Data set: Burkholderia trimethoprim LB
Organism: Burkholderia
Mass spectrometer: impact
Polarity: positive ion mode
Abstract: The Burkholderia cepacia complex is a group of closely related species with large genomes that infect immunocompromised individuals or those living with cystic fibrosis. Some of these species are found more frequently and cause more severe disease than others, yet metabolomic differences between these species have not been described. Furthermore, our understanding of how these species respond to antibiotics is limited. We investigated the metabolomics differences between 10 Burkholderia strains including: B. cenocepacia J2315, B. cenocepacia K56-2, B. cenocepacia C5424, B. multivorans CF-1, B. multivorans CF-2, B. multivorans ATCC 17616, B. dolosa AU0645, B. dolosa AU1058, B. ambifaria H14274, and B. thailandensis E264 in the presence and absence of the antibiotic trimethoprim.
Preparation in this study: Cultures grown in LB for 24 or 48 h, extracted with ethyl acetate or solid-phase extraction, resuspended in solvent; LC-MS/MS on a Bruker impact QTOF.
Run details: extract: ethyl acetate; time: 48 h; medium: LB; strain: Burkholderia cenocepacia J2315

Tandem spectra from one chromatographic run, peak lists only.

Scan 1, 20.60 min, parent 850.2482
(73.046 23)
(149.045 11)
(223.065 39)
(267.000 22)
(281.052 39)
(285.010 20)
(299.064 28)
(341.018 30)
(355.071 100)
(356.074 26)
(357.068 15)
(359.030 28)
(371.102 62)
(372.102 19)
(373.100 12)
(445.121 30)
(446.121 12)
(850.249 16)

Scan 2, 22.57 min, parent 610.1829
(73.046 92)
(147.067 43)
(149.046 38)
(221.086 68)
(222.087 13)
(239.097 35)
(267.000 51)
(268.001 15)
(281.053 47)
(282.052 12)
(285.011 42)
(299.064 31)
(300.065 11)
(355.071 100)
(356.073 36)
(357.069 16)
(400.987 16)
(610.184 75)

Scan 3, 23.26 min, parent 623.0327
(393.967 38)
(477.989 48)
(540.004 100)
(623.034 85)

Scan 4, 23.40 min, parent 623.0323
(331.956 44)
(393.970 60)
(477.989 80)
(540.005 83)
(623.031 100)

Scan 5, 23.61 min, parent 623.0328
(393.970 38)
(475.996 28)
(477.990 35)
(540.007 74)
(623.031 100)

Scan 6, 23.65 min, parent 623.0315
(331.955 28)
(393.970 31)
(477.988 42)
(540.006 100)
(623.030 88)

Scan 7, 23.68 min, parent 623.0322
(331.955 40)
(393.970 43)
(455.989 42)
(477.988 39)
(540.007 100)
(558.018 37)
(623.029 95)

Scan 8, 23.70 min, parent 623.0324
(393.969 43)
(477.990 49)
(540.007 88)
(623.029 100)

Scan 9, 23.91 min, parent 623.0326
(393.972 25)
(475.996 35)
(477.990 45)
(540.006 71)
(623.032 100)

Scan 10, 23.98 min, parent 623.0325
(393.971 37)
(477.990 38)
(540.006 81)
(558.016 30)
(623.031 100)

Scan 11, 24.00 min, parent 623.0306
(455.989 29)
(475.996 51)
(477.991 56)
(540.006 86)
(623.031 100)

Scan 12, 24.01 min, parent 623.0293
(415.974 36)
(475.991 42)
(477.987 53)
(540.005 76)
(623.031 100)
